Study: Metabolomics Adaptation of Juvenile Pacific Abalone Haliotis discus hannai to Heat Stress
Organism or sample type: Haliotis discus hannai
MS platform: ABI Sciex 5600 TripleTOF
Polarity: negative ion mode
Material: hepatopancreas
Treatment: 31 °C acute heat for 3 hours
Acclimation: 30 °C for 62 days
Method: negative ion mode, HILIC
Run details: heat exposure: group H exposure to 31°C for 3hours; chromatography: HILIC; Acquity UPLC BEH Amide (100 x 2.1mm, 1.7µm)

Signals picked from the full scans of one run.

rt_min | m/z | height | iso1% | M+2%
1.07 | 280.976 | 3.9e4 | - | -
1.08 | 99.013 | 1.9e5 | - | -
1.10 | 150.030 | 5.8e4 | 5 | -
1.10 | 243.056 | 2.4e4 | - | -
1.10 | 210.017 | 1.6e4 | - | -
1.11 | 276.104 | 3.3e4 | 14 | -
1.12 | 173.028 | 2.6e5 | 5 | 1
1.12 | 113.004 | 2.2e4 | - | -
1.14 | 329.035 | 3.3e4 | 14 | -
1.18 | 533.282 | 9.0e5 | 31 | 5
1.18 | 124.977 | 2.6e4 | - | -
1.18 | 531.266 | 2.3e4 | - | -
1.18 | 335.238 | 2.2e4 | 18 | -
1.19 | 1067.574 | 1.9e5 | 71 | 24
1.19 | 532.272 | 2.6e4 | - | -
1.19 | 569.260 | 2.1e4 | 39 | 39
1.20 | 147.019 | 1.8e5 | 6 | 5
1.22 | 681.325 | 2.6e4 | - | -
1.23 | 333.222 | 1.9e4 | - | -
1.25 | 208.074 | 8.9e4 | 10 | 5
1.27 | 125.041 | 5.6e4 | 7 | -
1.27 | 234.030 | 5.4e4 | - | -
1.27 | 232.039 | 4.1e4 | 11 | -
1.27 | 123.984 | 1.7e4 | - | -
1.28 | 587.260 | 1.2e5 | 36 | 9
1.29 | 243.030 | 3.0e5 | 6 | 4
1.34 | 563.258 | 1.6e4 | 47 | -
1.35 | 122.982 | 9.4e5 | - | -
1.35 | 79.962 | 3.0e5 | - | -
1.35 | 147.036 | 4.7e4 | - | -
1.35 | 311.183 | 2.1e4 | 25 | -
1.35 | 325.200 | 1.7e4 | - | -
1.36 | 61.991 | 3.1e5 | - | -
1.36 | 111.952 | 6.9e4 | - | -
1.36 | 159.037 | 2.5e4 | 8 | -
1.39 | 94.985 | 1.1e5 | - | -
1.39 | 245.115 | 2.2e4 | 15 | -
1.41 | 207.018 | 2.0e4 | - | -
1.41 | 124.012 | 1.9e4 | - | -
1.44 | 237.012 | 7.7e4 | - | -
1.45 | 421.062 | 3.2e4 | 22 | 5
1.46 | 238.087 | 1.6e4 | - | -
1.47 | 111.025 | 1.7e5 | - | -
1.50 | 136.014 | 3.7e5 | 3 | 4
1.50 | 163.026 | 2.5e5 | 4 | 4
1.51 | 80.969 | 3.1e4 | - | -
1.51 | 266.061 | 2.2e4 | - | -
1.52 | 585.244 | 1.8e5 | 36 | -
1.52 | 535.264 | 3.9e4 | 41 | 10
1.53 | 226.032 | 5.7e4 | 9 | 12
1.53 | 124.977 | 3.0e4 | - | -
1.54 | 533.283 | 5.7e5 | 32 | -
1.54 | 1067.575 | 6.0e4 | 65 | 28
1.59 | 283.278 | 2.0e4 | - | -
1.59 | 206.022 | 1.8e4 | - | -
1.59 | 153.988 | 1.6e4 | - | -
1.60 | 351.235 | 7.9e4 | 22 | -
1.64 | 587.258 | 1.5e5 | 36 | 8
1.64 | 353.251 | 1.0e5 | 21 | 4
1.64 | 134.053 | 1.9e4 | - | -
1.65 | 140.993 | 5.3e4 | - | -
1.65 | 333.223 | 2.4e4 | 22 | -
1.66 | 236.035 | 5.2e4 | - | -
1.68 | 241.095 | 1.2e5 | 11 | -
1.69 | 192.042 | 2.4e4 | 9 | -
1.69 | 277.073 | 2.0e4 | 14 | 34
1.70 | 201.159 | 9.0e4 | 12 | -
1.70 | 535.262 | 4.7e4 | 38 | 7
1.70 | 101.065 | 3.3e4 | 6 | -
1.73 | 585.245 | 2.9e5 | 35 | -
1.74 | 218.023 | 3.3e4 | - | -
1.74 | 315.212 | 2.4e4 | - | -
1.75 | 116.933 | 2.5e4 | - | -
1.75 | 337.254 | 2.1e4 | 22 | -
1.75 | 355.265 | 1.6e4 | 19 | -
1.79 | 205.038 | 4.0e4 | - | -
1.80 | 76.973 | 4.3e4 | - | -
1.80 | 331.208 | 3.0e4 | 19 | -
1.80 | 313.196 | 2.9e4 | 21 | -
1.81 | 179.043 | 6.2e4 | 11 | -
1.81 | 165.063 | 3.3e4 | 10 | -
1.81 | 190.027 | 2.5e4 | - | -
1.81 | 122.042 | 2.0e4 | - | -
1.83 | 167.042 | 1.8e4 | 11 | -
1.84 | 129.025 | 2.0e4 | 7 | -
1.85 | 589.238 | 6.8e4 | 34 | 7
1.85 | 248.092 | 2.0e4 | 26 | -
1.85 | 177.048 | 1.8e4 | 10 | -
1.89 | 227.078 | 7.1e4 | 10 | -
1.90 | 171.005 | 3.4e4 | 4 | -
1.90 | 220.039 | 2.7e4 | 11 | -
1.90 | 111.024 | 1.7e4 | - | -
1.91 | 404.193 | 2.5e4 | - | -
1.95 | 587.224 | 9.0e4 | 36 | -
1.95 | 580.414 | 4.5e4 | 28 | 6
1.96 | 403.110 | 1.2e5 | - | -
1.99 | 243.030 | 6.0e4 | 9 | 5
1.99 | 578.398 | 2.8e4 | 38 | -
2.00 | 180.043 | 4.8e5 | 4 | 3
2.00 | 353.250 | 5.6e4 | 21 | -
